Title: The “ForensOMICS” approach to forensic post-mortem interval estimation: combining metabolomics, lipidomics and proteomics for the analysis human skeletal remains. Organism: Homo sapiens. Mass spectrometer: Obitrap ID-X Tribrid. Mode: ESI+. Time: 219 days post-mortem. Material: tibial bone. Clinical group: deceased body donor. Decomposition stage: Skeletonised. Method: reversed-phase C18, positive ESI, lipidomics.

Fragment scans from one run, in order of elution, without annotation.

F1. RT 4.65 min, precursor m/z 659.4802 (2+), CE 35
184.0730   100 / 661.5260   19 /
173.4562   9 / 173.4659   8 /
147.3577   8 / 147.3678   4 /
133.0854   4 / 147.3770   3 /
147.3391   3 / 448.8961   3 /
147.3483   3 / 307.5888   3 /
688.2134   3 / 1135.9911   2 /
748.2433   2 / 787.6790   2 /
200.1093   2 / 791.6923   2

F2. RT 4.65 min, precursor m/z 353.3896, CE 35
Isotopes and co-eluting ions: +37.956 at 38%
353.3887   100 / 138.1328   2 /
64.9051   2 / 301.6709   2 /
176.2174   2 / 61.9942   2

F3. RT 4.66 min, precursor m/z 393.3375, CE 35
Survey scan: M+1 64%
127.0386   100 / 298.8094   33 /
126.0548   32

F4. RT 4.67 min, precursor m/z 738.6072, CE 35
86.0962   100 / 467.8578   79 /
304.1421   77 / 667.6560   76 /
231.1694   75 / 599.4464   71 /
215.0088   61 / 328.9075   60 /
125.1075   58

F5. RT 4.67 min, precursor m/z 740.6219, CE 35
295.9142   100 / 259.8860   98 /
133.0855   98 / 126.9046   88 /
175.8159   83 / 89.0594   83 /
153.0897   77 / 91.9691   56

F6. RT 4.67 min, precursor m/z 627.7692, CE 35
89.0594   100 / 133.0854   90 /
87.0440   38 / 177.1112   30 /
579.4769   29 / 191.0912   25

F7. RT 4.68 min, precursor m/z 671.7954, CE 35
89.0595   100 / 133.0858   70 /
177.1117   41 / 459.2793   41 /
527.0498   32 / 80.9283   32 /
292.7280   29 / 133.9601   29 /
269.0054   29 / 103.0387   29 /
182.2022   27

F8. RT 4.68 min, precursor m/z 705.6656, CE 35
89.0599   100 / 133.0864   70 /
144.1195   54 / 424.0390   46 /
204.8906   46 / 238.0293   45

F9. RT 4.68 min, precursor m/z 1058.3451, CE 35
486.5543   100 / 635.0014   99 /
572.8109   95 / 176.8641   81 /
108.9947   72

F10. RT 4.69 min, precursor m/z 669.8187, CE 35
89.0595   100 / 134.9211   57 /
462.3925   56 / 284.8059   56 /
127.0171   53 / 499.5738   51 /
152.1123   49 / 259.1696   47 /
150.9046   46

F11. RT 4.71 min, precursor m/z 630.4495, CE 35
612.4395   100 / 89.0595   99 /
630.4525   91 / 133.0853   51 /
81.0696   35 / 330.8145   32 /
87.0439   31 / 113.8637   28 /
161.0594   28 / 231.0864   26 /
113.9276   26 / 551.1104   26 /
197.9120   25

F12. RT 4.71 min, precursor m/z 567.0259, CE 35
133.0858   100 / 89.0592   87 /
274.8584   67 / 311.2942   67 /
105.0462   65 / 522.6527   63 /
355.9988   63 / 242.1676   59 /
430.1087   57 / 126.1584   56 /
93.0389   56 / 439.7092   55 /
213.9463   55 / 435.1704   51

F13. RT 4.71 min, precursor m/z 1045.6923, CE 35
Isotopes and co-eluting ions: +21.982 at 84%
582.2908   100 / 583.2937   93 /
120.0802   27 / 564.2788   19 /
318.1449   19 / 530.5088   18 /
302.3307   16 / 127.0437   12 /
135.9480   11 / 103.9088   10 /
105.1055   9

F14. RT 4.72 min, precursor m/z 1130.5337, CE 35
456.2151   100 / 378.3498   88 /
451.1250   87 / 668.3416   86 /
306.9320   83 / 301.0004   80 /
183.8248   68 / 111.0537   52 /
119.0484   52

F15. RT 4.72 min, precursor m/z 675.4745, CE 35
98.9841   100 / 89.0595   77 /
133.0854   49 / 553.6027   44 /
412.8728   39 / 139.1261   37 /
152.9473   37 / 245.0522   35 /
180.1560   33

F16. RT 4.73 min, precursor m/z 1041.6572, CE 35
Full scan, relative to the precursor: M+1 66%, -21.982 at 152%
1041.6550   100 / 894.5864   10 /
648.4684   8 / 795.5203   5 /
848.5858   3 / 749.5157   2 /
547.4053   2 / 598.2827   2 /
694.4741   2 / 604.2718   2 /
352.1626   2 / 997.6307   2 /
733.5214   2 / 455.1893   1 /
850.5670   1 / 485.0691   1 /
413.4247   1 / 457.2050   1

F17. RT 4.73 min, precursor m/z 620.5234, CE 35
603.4093   100 / 277.2158   93 /
89.0593   84 / 133.0856   72 /
429.3748   47 / 147.0803   37 /
177.1117   36 / 165.0906   33 /
227.1999   30 / 279.3315   29 /
547.7988   29 / 93.0697   29 /
233.1887   28 / 81.0696   28

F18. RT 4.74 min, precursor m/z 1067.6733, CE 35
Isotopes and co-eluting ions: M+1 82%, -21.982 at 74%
1067.6730   100 / 920.6050   11 /
821.5373   5 / 674.4855   4 /
874.5995   3 / 1023.6493   2 /
352.1628   2 / 720.4911   2 /
598.2786   1 / 604.2764   1 /
902.5923   1 / 759.5385   1 /
1049.6600   1 / 807.5252   1 /
388.1843   1 / 875.0147   1 /
270.0643   1 / 542.2383   1

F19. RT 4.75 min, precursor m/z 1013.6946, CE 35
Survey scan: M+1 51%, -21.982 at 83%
1013.6958   100 / 969.6689   7 /
625.6262   2 / 854.6471   2 /
748.3134   2 / 245.9206   2 /
720.2252   2 / 425.7180   2 /
232.8461   2 / 260.9934   2 /
233.7569   2 / 112.9629   1 /
110.0535   1

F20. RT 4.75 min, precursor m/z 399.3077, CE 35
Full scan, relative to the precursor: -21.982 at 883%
399.3077   100 / 103.0583   5 /
295.9332   5 / 80.1111   5 /
388.8124   4 / 145.1873   4 /
297.7286   4

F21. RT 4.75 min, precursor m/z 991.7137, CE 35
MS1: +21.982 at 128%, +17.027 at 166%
558.3244   100 / 991.7203   81 /
540.3157   44 / 490.5294   33 /
535.4451   32 / 613.9936   31 /
758.4108   30 / 918.3592   30 /
640.1495   28 / 374.0403   27 /
353.3089   27 / 472.5491   25 /
413.1570   25 / 417.2722   24 /
98.0032   15 / 99.8518   14

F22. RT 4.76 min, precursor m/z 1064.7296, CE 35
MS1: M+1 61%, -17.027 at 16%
582.2911   100 / 564.2802   23 /
120.0803   14 / 318.1437   13 /
596.3066   10 / 389.2178   10 /
207.1121   10 / 417.2124   9 /
231.1111   6 / 300.1344   6 /
235.1070   5 / 382.1741   5 /
1019.6609   5 / 536.2835   4 /
309.1574   4 / 653.5153   4 /
991.6603   4 / 354.1821   3

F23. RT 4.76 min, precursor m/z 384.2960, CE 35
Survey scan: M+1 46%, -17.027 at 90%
324.3253   100 / 233.2354   59 /
257.8231   55 / 155.1541   52 /
164.9202   51 / 85.0536   49 /
108.0492   49 / 239.2425   45 /
366.6797   45 / 69.8791   43 /
63.0518   43

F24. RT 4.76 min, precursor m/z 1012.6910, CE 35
584.1375   100 / 370.9240   92 /
186.8481   86 / 436.1379   86 /
331.0245   85 / 214.0134   78 /
276.8662   75 / 134.9930   74 /
224.9589   74 / 225.0915   71 /
143.0687   68 / 125.9609   67 /
117.1542   65 / 133.0368   60

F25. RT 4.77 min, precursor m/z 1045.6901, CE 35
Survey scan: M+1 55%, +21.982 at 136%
582.2911   100 / 564.2800   35 /
596.3068   27 / 120.0804   24 /
318.1441   16 / 207.1122   16 /
1045.6776   11 / 389.2187   10 /
546.2690   9 / 300.1340   9 /
578.2938   8 / 399.2021   8 /
417.2133   8 / 561.4991   7 /
689.2295   7 / 332.0742   7 /
554.2991   6 / 390.8085   6

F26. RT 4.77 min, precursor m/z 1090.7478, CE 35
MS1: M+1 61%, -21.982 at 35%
583.2936   100 / 582.2919   77 /
596.3062   37 / 318.1437   32 /
597.3105   32 / 120.0805   28 /
564.2791   26 / 207.1119   16 /
180.1536   16 / 188.8338   15 /
180.1628   14 / 183.2137   13 /
154.1127   13 / 161.0776   13 /
125.8464   12

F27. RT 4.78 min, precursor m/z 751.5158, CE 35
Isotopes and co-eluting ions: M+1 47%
751.5173   100 / 86.0961   3 /
733.5569   2 / 232.9937   2 /
403.4752   2 / 185.1971   1 /
105.8594   1 / 107.0588   1 /
99.0038   1

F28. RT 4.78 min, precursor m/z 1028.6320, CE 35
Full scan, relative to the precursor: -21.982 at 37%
1028.6248   100 / 911.5842   13 /
957.5870   12 / 844.5057   8 /
697.4423   6 / 857.1078   4 /
386.9930   4 / 351.2829   4 /
186.9660   4

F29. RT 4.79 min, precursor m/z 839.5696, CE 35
839.5679   100 / 352.0916   4 /
809.3799   3 / 537.9182   3 /
296.2163   3 / 213.1521   3 /
264.7873   3 / 195.1817   3 /
190.0066   2 / 277.1708   2 /
176.2108   2 / 135.9845   2 /
118.9628   2 / 97.8905   1

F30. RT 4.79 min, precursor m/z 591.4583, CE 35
353.2547   100 / 591.4527   76 /
352.2513   61 / 335.2430   54 /
334.2409   52 / 528.4403   49 /
573.4701   32 / 124.0061   21 /
95.0853   20 / 164.8929   16 /
463.8868   15 / 91.1108   15 /
93.0347   15
